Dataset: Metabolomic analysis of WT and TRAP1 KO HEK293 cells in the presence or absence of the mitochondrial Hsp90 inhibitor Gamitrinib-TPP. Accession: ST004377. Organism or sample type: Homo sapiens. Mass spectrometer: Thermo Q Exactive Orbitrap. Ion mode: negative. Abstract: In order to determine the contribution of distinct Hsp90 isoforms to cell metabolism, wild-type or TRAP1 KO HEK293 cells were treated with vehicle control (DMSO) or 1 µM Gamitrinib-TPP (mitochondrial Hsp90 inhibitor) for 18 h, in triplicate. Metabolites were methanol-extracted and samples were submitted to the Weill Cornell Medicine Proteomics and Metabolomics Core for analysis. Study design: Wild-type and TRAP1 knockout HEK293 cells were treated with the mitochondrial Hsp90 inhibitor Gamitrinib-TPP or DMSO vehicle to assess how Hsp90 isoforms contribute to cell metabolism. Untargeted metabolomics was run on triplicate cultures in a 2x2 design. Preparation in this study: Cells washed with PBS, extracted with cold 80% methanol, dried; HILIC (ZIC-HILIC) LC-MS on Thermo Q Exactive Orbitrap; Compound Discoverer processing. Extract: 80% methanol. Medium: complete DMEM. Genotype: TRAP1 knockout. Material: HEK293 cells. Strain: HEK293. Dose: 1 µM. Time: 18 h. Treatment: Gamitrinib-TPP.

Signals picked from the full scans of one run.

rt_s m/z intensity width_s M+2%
400 368.977 4.5e4 88 -
400 463.012 3.5e4 35 -
400 426.961 2.5e4 83 -
403 155.010 2.3e4 21 -
404 162.023 1.5e5 15 -
404 338.999 2.4e4 86 -
406 114.056 2.5e5 19 -
406 158.046 1.3e5 21 -
406 141.012 7.7e4 33 -
406 427.019 3.2e4 76 -
407 274.037 1.3e5 16 -
407 249.992 2.8e4 13 -
408 277.011 7.7e4 16 -
408 322.114 3.0e4 15 -
410 296.019 3.3e4 15 -
410 226.084 2.7e4 13 -
410 356.040 2.5e4 15 -
411 179.035 7.8e4 24 -
411 352.947 2.6e4 100 -
411 140.973 2.3e4 162 -
412 209.004 4.7e4 212 -
412 403.000 2.4e4 49 -
414 381.009 6.6e4 78 -
414 410.988 4.9e4 76 -
414 336.964 4.2e4 119 -
414 469.030 3.1e4 28 -
414 155.009 2.8e4 80 -
418 110.976 6.1e4 18 -
418 187.109 2.2e4 16 -
419 202.029 2.3e4 12 -
419 250.053 2.2e4 18 -
420 434.042 3.1e4 17 -
421 426.055 2.9e4 13 -
421 368.013 2.6e4 15 -
423 249.049 2.4e5 17 -
423 165.069 7.8e4 14 -
423 368.070 7.2e4 13 -
423 141.012 6.8e4 28 -
423 352.039 6.7e4 17 -
423 433.136 4.9e4 11 -
423 404.064 4.6e4 17 -
423 344.052 4.3e4 15 -
423 486.067 2.9e4 14 -
423 384.044 2.5e4 11 -
423 304.034 2.5e4 10 -
423 119.031 2.3e4 63 -
424 328.078 2.8e5 15 -
424 351.133 2.6e5 13 -
424 222.030 2.0e5 18 -
424 204.064 1.7e5 15 -
424 260.060 1.4e5 15 -
424 410.081 9.8e4 15 -
424 262.049 9.6e4 14 -
424 248.054 7.9e4 17 -
424 224.028 6.8e4 17 -
424 322.061 4.4e4 15 -
424 388.087 4.2e4 15 -
424 450.073 3.6e4 14 -
424 338.037 2.8e4 17 -
424 314.062 2.8e4 10 -
424 235.072 2.6e4 6 -
425 232.059 7.1e4 14 -
425 306.084 4.5e4 14 -
426 286.067 8.7e4 15 -
426 492.084 4.1e4 17 -
426 515.139 2.5e4 10 -
428 319.073 6.8e4 9 -
428 216.991 4.2e4 14 -
428 187.061 2.4e4 50 -
428 470.090 2.3e4 14 -
430 214.016 1.5e5 15 -
430 130.051 1.2e5 5 -
432 317.148 1.2e5 11 -
432 160.061 4.2e4 16 -
432 189.971 3.8e4 14 -
433 119.039 3.3e4 227 -
433 128.040 2.4e4 29 -
433 153.994 2.4e4 13 -
434 285.089 4.8e4 10 -
434 228.018 2.3e4 200 -
434 117.031 2.3e4 110 -
435 130.081 8.1e4 19 -
435 155.010 3.1e4 77 -
435 130.078 3.1e4 14 -
437 226.075 1.9e5 15 -
437 131.084 1.2e5 14 -
437 135.045 1.0e5 143 -
438 228.064 8.1e4 12 -
438 198.075 7.7e4 16 -
438 142.025 4.3e4 10 -
438 365.167 3.5e4 11 -
438 310.067 3.4e4 11 -
438 219.087 3.0e4 27 -
438 400.057 2.8e4 33 -
438 158.119 2.6e4 12 -
438 276.932 2.3e4 125 -
438 271.105 2.3e4 134 -
439 283.164 2.3e5 12 -
439 252.083 8.2e4 14 -
439 288.077 6.1e4 14 -
